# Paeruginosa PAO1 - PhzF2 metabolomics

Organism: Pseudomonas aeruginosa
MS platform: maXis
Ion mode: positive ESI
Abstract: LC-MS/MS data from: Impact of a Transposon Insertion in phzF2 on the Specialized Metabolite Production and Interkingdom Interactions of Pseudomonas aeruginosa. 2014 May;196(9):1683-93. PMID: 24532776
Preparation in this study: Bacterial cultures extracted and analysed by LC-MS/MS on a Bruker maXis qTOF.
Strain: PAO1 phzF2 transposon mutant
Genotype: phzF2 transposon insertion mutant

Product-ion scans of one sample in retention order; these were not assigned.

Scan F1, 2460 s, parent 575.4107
158.9632:2 164.9243:3 242.9309:2 270.2359:2
301.0613:2 371.1605:3 403.2927:2 408.2031:2
437.2433:6 443.2277:2 465.3155:2 573.3791:3
573.4493:2 573.5203:2 575.4153:100

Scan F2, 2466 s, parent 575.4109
98.1043:1 226.9534:1 239.1492:1 243.0114:1
289.1985:1 296.6854:1 298.2801:1 327.2228:1
353.3258:1 383.2045:1 437.2295:2 437.2892:1
438.2423:1 472.2928:1 573.4185:3 573.8268:1
575.4130:100

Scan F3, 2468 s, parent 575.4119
97.1049:1 164.9221:2 226.9569:2 363.2975:1
365.1341:1 437.2385:1 437.2926:1 487.3733:1
573.2198:1 573.4107:5 575.4159:100

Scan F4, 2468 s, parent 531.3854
158.9603:3 193.0588:2 218.9214:3 226.9547:4
265.1490:2 307.1583:2 399.1959:3 529.2734:2
531.3901:100

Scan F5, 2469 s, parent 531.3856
123.9431:2 158.9578:2 193.0550:2 196.9896:2
209.0489:3 226.9485:3 294.9312:2 298.2386:2
393.2083:2 393.2964:2 394.2300:1 473.3169:2
529.3276:2 529.3872:2 531.3863:100

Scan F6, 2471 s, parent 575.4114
195.0989:3 226.9467:2 253.1003:3 327.2182:3
437.2281:10 454.4694:3 572.3552:3 573.4125:4
575.4111:100

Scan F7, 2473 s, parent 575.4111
184.9801:4 301.2091:4 573.4085:19 573.5147:4
575.4106:100

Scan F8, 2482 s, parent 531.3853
103.0510:4 158.9595:7 195.0489:4 199.0794:4
226.9530:7 257.9313:3 393.2059:4 394.2187:4
455.9157:4 528.3760:3 529.3646:4 531.3864:100

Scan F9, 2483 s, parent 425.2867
100.1132:7 134.0514:6 221.1347:6 281.0958:7
315.1211:10 354.1997:7 357.1418:10 385.2384:6
425.2858:100

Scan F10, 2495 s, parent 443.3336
111.0427:1 315.1693:1 441.2675:1 441.3245:1
441.3627:1 441.4326:1 443.3373:100

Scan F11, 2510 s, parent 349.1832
133.0642:5 216.9309:9 237.1156:6 349.1852:100

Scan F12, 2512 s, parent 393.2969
151.0343:52 158.9678:36 193.0797:45 391.1950:100
391.2599:43 393.3023:93

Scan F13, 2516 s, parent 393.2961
211.1302:91 268.1669:83 277.2556:83 283.1702:100
325.1357:83 391.1803:87

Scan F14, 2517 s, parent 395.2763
118.0339:5 125.0034:5 184.0714:4 211.1267:5
264.2710:4 270.2158:6 281.1699:4 328.9546:4
392.1061:4 393.2087:100 393.2917:5 395.2741:5

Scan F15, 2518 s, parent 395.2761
91.0552:5 158.9606:5 211.1259:5 264.2649:9
311.1252:5 356.2286:6 392.3276:5 393.0053:6
393.2115:100 393.2968:8 395.2772:19

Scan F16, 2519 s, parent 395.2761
124.0917:7 127.1179:7 158.9632:5 211.1304:4
212.1325:6 213.0094:5 229.1490:5 263.1219:6
281.2503:7 282.1816:5 380.3226:4 393.2102:100
395.2776:26

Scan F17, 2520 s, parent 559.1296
134.9998:6 200.0774:6 216.9214:8 218.9088:6
226.9510:6 288.1573:7 357.0571:5 357.1449:8
406.3414:6 557.4530:5 559.1301:100

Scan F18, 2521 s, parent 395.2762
125.0011:5 184.0643:6 184.0886:7 210.8984:6
211.1283:5 229.1452:6 267.1584:5 281.1794:5
303.2242:6 335.1719:5 379.3181:3 393.2117:100
395.2740:31

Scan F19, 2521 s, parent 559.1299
123.0436:4 225.0730:4 283.0530:5 515.3783:4
557.4151:2 557.4754:4 559.1292:100

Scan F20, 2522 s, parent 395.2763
135.0040:4 184.0755:5 191.1778:5 211.1356:7
212.1338:7 267.1569:4 379.3221:4 393.2090:100
393.3014:4 395.2763:22

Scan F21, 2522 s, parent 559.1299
149.0517:2 177.0484:3 216.9238:3 228.9615:3
284.9930:3 288.0187:3 299.0506:3 301.0776:3
357.0683:2 396.2887:2 421.2400:3 557.4661:3
559.1294:100

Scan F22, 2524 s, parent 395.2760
184.0722:5 207.1439:7 211.1314:14 242.0630:5
264.2684:6 265.2635:5 379.3078:5 391.3735:5
393.2089:100 395.2762:24

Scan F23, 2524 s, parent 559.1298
102.1326:4 130.0960:3 139.0421:3 216.9283:3
225.0627:5 226.9521:3 283.0504:3 287.2093:4
299.0631:3 353.2670:2 357.0629:3 359.0630:2
421.2439:3 556.5348:3 559.1305:100

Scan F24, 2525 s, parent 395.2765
125.0011:6 211.0918:7 211.1319:9 212.1349:6
264.2632:5 265.2669:5 268.2774:5 393.2104:100
393.2987:8 395.2769:29

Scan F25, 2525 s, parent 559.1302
148.9376:2 216.9238:2 226.9438:3 241.0865:2
299.0661:2 301.0599:1 307.1840:2 355.0723:2
357.0592:5 363.1736:2 366.1352:2 460.2909:2
465.2312:3 556.9948:2 557.4078:2 559.1309:100

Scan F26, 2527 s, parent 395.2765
184.0685:7 205.1259:4 211.1296:7 229.1424:4
264.2756:5 293.1439:4 312.0897:6 393.2107:100
395.2747:15

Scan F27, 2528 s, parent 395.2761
104.1076:7 120.9859:5 158.9604:6 184.0781:6
195.0605:6 203.0412:5 211.1265:7 213.1397:5
264.2647:4 335.2526:5 379.3138:5 393.2098:100
395.2751:17

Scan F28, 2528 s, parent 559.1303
158.9613:2 207.0300:2 216.9213:2 223.0647:2
224.0651:3 225.0380:2 226.9517:3 265.0829:2
270.9716:2 273.1822:2 301.0594:3 357.1476:2
410.9793:2 421.2368:2 461.2565:2 489.0183:2
512.2042:2 523.2568:2 559.1325:100

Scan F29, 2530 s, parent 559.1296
135.0043:2 148.9380:2 188.0325:3 200.9500:2
224.0634:2 225.0722:4 262.1516:3 298.0877:3
299.0703:2 302.0625:2 334.3177:3 353.2706:2
355.0882:4 357.0618:2 357.1489:2 383.1654:3
457.3575:2 465.2410:3 491.2592:2 559.1323:100

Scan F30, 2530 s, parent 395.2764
184.0701:6 211.1287:9 239.1581:6 240.1711:8
261.1289:6 281.1617:5 379.2444:6 393.2091:100
393.2961:7 395.2735:18

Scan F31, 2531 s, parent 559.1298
142.1169:3 146.0742:3 148.9358:3 158.9633:7
223.0679:2 287.1837:3 353.2605:3 357.0754:4
357.1358:2 413.3135:3 491.3174:3 522.4578:3
559.1324:100

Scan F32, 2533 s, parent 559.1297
216.9188:4 250.1774:6 285.0580:4 353.2742:5
356.0764:4 362.9250:4 543.6845:5 557.4354:4
557.4946:5 559.1335:100

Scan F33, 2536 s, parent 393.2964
149.0251:74 178.0952:38 184.0741:100 255.0625:40
377.1365:38 391.1880:62 393.3015:76

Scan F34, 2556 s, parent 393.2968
107.0868:40 120.9860:42 158.9631:40 184.0722:100
190.9559:42 206.0045:42 263.0445:52 264.2696:80
281.1669:38 282.1886:38 325.7356:40 391.2745:42

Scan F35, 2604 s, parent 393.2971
101.0434:48 149.0215:52 149.0555:45 165.0504:43
184.0731:82 194.1216:50 236.2415:59 263.2588:52
264.2787:52 319.1571:43 391.2010:100 393.2998:30

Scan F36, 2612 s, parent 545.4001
102.1266:3 129.9849:2 135.0033:5 193.0503:5
209.0510:6 211.0615:2 261.1579:2 277.1426:4
293.1345:2 294.1553:4 327.1389:2 342.9369:3
343.1292:2 423.2376:2 461.3235:2 481.2656:4
487.2948:2 542.1206:13 542.4244:2 543.1180:12
543.3896:3 545.4022:100

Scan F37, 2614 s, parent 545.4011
135.0029:5 141.0843:3 193.0597:3 202.9835:3
209.0493:4 210.0507:3 270.9825:3 277.1432:3
293.1414:4 327.2749:3 413.2722:3 461.3259:2
462.3182:3 475.3155:3 481.2583:7 542.1174:12
543.1168:14 543.3829:5 545.3979:100

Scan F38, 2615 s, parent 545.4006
135.0025:7 158.9577:2 193.0484:2 209.0487:9
210.0469:3 270.9728:2 293.1400:4 295.1440:2
335.1284:2 339.1115:3 405.3390:2 416.4955:3
475.2615:2 477.3699:3 481.2638:5 499.4054:2
542.1246:7 542.4597:2 543.1197:16 543.3919:3
543.4533:2 545.4007:100

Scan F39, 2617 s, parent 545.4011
135.0039:4 193.0501:3 209.0480:5 270.9737:3
274.0347:3 293.1422:2 294.1451:2 295.0101:2
310.9678:2 462.3367:2 481.2615:8 542.1294:3
543.1219:15 543.3882:3 543.5181:2 545.4041:100

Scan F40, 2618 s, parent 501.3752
90.9771:3 95.0835:2 121.0147:2 158.9647:27
159.9674:2 160.9711:2 171.0191:2 185.8906:2
226.9541:12 227.1132:2 227.9544:3 265.1324:2
294.9420:1 423.9360:2 433.2166:2 436.3568:2
437.2378:1 499.0286:1 499.3604:3 501.3789:100

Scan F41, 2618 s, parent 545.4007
135.0033:7 178.9993:3 182.0475:4 193.0143:4
193.0528:4 195.0139:5 200.9588:3 209.0494:13
210.0480:3 215.1043:3 227.0173:3 270.9791:4
293.1479:3 329.1580:4 343.1342:4 542.1242:7
543.1271:21 545.4028:100

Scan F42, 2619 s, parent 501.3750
90.9786:3 123.0112:1 158.9650:24 160.9733:1
161.0169:1 175.0180:2 181.9993:1 226.9526:10
294.9489:2 307.1055:2 324.1591:1 437.2361:2
465.1995:1 498.2618:1 498.3144:1 499.3608:1
501.3776:100

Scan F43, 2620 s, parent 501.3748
90.9771:2 135.0021:1 158.9646:31 159.9667:2
163.1468:2 223.1210:1 226.9529:18 227.9538:1
294.9373:1 373.2397:1 437.2312:1 457.4642:1
499.3644:2 501.3769:100

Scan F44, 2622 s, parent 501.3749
158.9651:18 159.9699:1 226.9540:12 231.0973:1
294.9392:1 309.1570:1 437.2307:3 438.2516:1
455.0472:1 499.3470:2 499.4039:2 501.3761:100

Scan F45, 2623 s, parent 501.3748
153.0028:2 155.1773:1 158.9636:19 159.9703:1
160.9694:2 226.9523:17 229.0036:2 244.9549:2
245.1167:2 294.9413:1 456.3618:1 459.2335:2
463.2903:2 499.3689:2 501.3743:100

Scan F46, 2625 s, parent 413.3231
189.0111:2 226.9499:1 299.0010:2 302.1449:2
395.2977:2 413.3243:100

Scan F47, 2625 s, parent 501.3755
90.9791:2 158.9646:31 159.9679:3 226.9504:17
227.9579:2 283.2605:2 369.1817:2 437.2325:1
498.3595:1 499.2227:1 499.3642:4 499.4391:2
501.3751:100

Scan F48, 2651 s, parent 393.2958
259.1267:100 281.1733:67 286.7475:100 391.1449:90

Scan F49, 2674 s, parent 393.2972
149.0238:100 150.0246:66 184.0767:46 379.2210:54

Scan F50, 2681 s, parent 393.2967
125.1061:57 184.0757:49 275.1350:57 281.1685:71
323.1535:57 345.1552:63 391.2034:100

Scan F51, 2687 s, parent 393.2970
120.9863:57 149.0234:100 184.0681:49 227.9530:62
237.2349:65 250.2658:57 258.9109:51 323.1501:54
391.1925:41

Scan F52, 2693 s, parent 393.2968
149.0199:57 184.0715:59 281.1689:100 327.2286:36
391.1927:30

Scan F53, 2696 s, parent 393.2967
126.0016:47 143.0189:43 149.0255:41 184.0702:100
264.2648:49 391.2057:29

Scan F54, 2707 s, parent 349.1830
122.0360:8 347.1751:12 349.1853:100

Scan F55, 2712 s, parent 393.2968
121.0228:49 125.0033:44 184.0750:100 237.1142:56
281.1640:58 393.2917:64

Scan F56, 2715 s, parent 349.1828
91.0530:7 347.1701:5 349.1826:100

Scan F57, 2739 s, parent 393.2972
232.1643:83 331.1858:100 391.1913:87 391.3294:79

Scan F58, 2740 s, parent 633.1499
158.9637:26 218.1281:2 226.9513:100 227.9523:4
244.1298:3 264.2692:2 265.2657:2 294.9370:8
357.0666:3 361.0153:2 362.9251:5 430.9045:4
536.4483:3 573.5187:2 592.4529:2 617.1852:2
631.5710:3 633.1476:65

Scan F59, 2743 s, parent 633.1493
158.9647:20 168.0670:2 217.1205:2 226.9521:100
227.9575:10 242.9306:2 245.0737:3 250.2460:2
266.2885:2 285.0150:3 294.9394:10 313.1762:3
331.0968:2 355.0533:2 357.0598:4 362.9283:7
427.3022:2 455.7215:3 630.3390:2 630.5713:2
631.5377:2 633.1509:74

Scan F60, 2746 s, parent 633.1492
90.9746:3 158.9637:25 159.9689:3 223.0730:3
226.9513:100 227.9516:4 228.9635:3 251.2598:2
282.2743:2 294.9396:15 355.0821:3 358.0690:2
362.9281:7 364.9305:3 373.0929:3 430.9033:3
481.2661:3 497.3724:3 569.3155:3 624.6605:2
631.5027:3 633.1503:83

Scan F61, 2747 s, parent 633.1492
49.0105:3 90.9770:5 154.8909:3 158.9648:27
226.9529:100 227.0352:3 227.9594:2 270.9789:3
284.9139:2 286.9986:2 294.9388:19 295.9364:3
298.0815:2 302.0529:2 315.1579:2 349.2086:3
355.0725:3 362.9341:5 373.1097:2 498.8950:3
631.4598:4 633.1530:74

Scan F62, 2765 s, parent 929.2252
226.9481:15 297.0911:5 342.0241:5 355.0691:12
356.0717:11 357.0778:6 358.0609:7 360.0239:8
371.1029:13 372.1065:23 373.1002:21 430.1041:8
431.0908:8 445.1418:5 446.1324:5 447.1172:9
451.1816:6 498.9116:6 790.5384:10 927.2325:7
927.2586:7 929.2274:100

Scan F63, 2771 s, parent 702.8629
122.9273:3 158.9647:11 188.9555:3 223.0619:3
226.9529:100 227.9548:12 228.9547:5 281.1338:3
294.9409:21 295.0988:3 295.9397:3 296.9477:3
313.1771:3 362.9287:20 371.1035:3 430.9185:4
498.9139:4 517.4704:3 536.3749:3 547.3164:3
563.5408:4 591.3698:3
